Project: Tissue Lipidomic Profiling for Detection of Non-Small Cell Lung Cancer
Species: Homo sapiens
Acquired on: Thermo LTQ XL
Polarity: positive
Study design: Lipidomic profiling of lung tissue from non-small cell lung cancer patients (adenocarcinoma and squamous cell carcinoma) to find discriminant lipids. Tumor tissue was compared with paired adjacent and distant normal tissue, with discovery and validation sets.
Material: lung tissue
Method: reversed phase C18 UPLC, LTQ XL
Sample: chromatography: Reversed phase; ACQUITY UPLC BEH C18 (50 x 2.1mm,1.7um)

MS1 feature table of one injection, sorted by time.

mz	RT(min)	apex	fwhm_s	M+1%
102.129	0.22	5.1e3	21	-
132.103	0.29	4.8e4	34	-
104.110	0.57	5.6e4	16	-
300.204	0.57	5.5e4	25	-
232.156	0.57	2.6e4	20	-
275.213	0.57	2.3e4	24	-
104.110	0.57	1.5e4	24	-
248.150	0.57	5.9e3	24	-
199.106	0.57	5.7e3	33	-
137.045	0.57	5.3e3	28	-
273.509	0.57	4.6e3	33	-
120.082	0.63	6.1e4	12	-
160.135	0.63	5.8e4	20	-
130.087	0.63	4.8e4	24	-
133.061	0.63	3.6e4	12	-
114.067	0.63	3.1e4	25	-
239.151	0.63	2.9e4	20	-
172.135	0.63	2.5e4	16	-
132.105	0.63	1.6e4	16	-
132.106	0.63	1.2e4	20	-
239.153	0.63	1.1e4	16	-
129.103	0.63	6.9e3	28	-
186.151	0.63	5.0e3	45	-
118.092	0.63	5.0e3	28	-
188.179	0.70	2.8e4	20	-
162.118	0.70	8.8e3	24	-
102.056	0.70	6.9e3	20	-
116.054	0.77	5.2e4	16	-
393.288	0.77	4.9e4	37	-
126.104	0.77	4.8e4	20	-
137.072	0.77	4.7e4	24	-
188.177	0.77	4.4e4	24	-
118.089	0.77	1.5e4	20	-
283.756	0.77	1.3e4	24	-
118.084	0.77	1.3e4	20	-
148.065	0.77	5.5e3	16	-
112.091	0.83	1.6e4	24	-
112.090	0.83	1.6e4	25	-
358.210	0.83	1.3e4	24	-
113.085	0.83	1.1e4	29	-
118.090	0.83	1.0e4	28	-
283.179	0.83	9.1e3	24	-
204.132	0.83	8.1e3	28	-
296.256	0.83	4.7e3	24	-
149.025	0.90	3.7e4	21	-
415.221	0.90	2.8e4	24	-
398.332	0.90	2.0e4	17	-
134.988	0.90	1.6e4	25	-
544.345	0.97	2.5e4	13	-
172.136	0.97	2.3e4	17	-
502.298	0.97	2.0e4	13	-
544.354	0.97	1.4e4	13	-
425.350	0.97	1.2e4	13	-
488.362	0.97	1.1e4	17	-
442.357	0.97	8.3e3	13	-
364.265	0.97	8.1e3	17	-
348.297	0.97	5.9e3	17	-
286.315	1.11	3.7e4	21	-
502.321	1.11	3.5e4	13	-
348.291	1.11	1.5e4	21	-
116.144	1.11	1.2e4	21	-
468.393	1.11	9.6e3	13	-
502.329	1.11	7.7e3	17	-
337.332	1.11	6.5e3	21	-
356.356	1.18	3.6e4	21	-
526.434	1.18	1.0e4	17	-
482.409	1.18	9.4e3	13	-
524.365	1.18	5.1e3	21	-
432.249	1.18	4.3e3	29	-
280.259	1.25	1.7e4	17	-
438.382	1.25	7.6e3	17	-
280.252	1.25	6.5e3	29	-
263.241	1.32	4.9e4	13	-
318.223	1.32	4.8e4	13	-
497.357	1.32	8.7e3	25	-
350.329	1.32	4.3e3	21	-
617.601	1.32	4.2e3	17	-
121.123	1.39	5.0e4	34	-
376.322	1.39	7.4e3	17	-
432.242	1.46	2.2e4	25	-
404.210	1.46	1.6e4	13	-
392.290	1.46	7.6e3	33	-
385.353	1.46	5.9e3	33	-
404.217	1.46	4.4e3	29	-
561.541	1.53	1.6e4	29	-
561.550	1.53	5.3e3	25	-
226.183	1.60	4.3e4	21	-
149.134	1.60	3.5e4	21	-
131.087	1.60	3.2e4	21	-
227.215	1.60	2.5e4	13	-
208.172	1.60	1.3e4	21	-
109.102	1.60	1.3e4	17	-
198.187	1.60	1.3e4	34	-
114.092	1.60	8.8e3	21	-
338.350	1.60	8.1e3	21	-
111.081	1.60	7.7e3	17	-
149.025	1.60	7.2e3	29	-
121.102	1.60	6.4e3	17	-
128.108	1.60	4.1e3	25	-
282.276	1.67	5.4e4	17	20
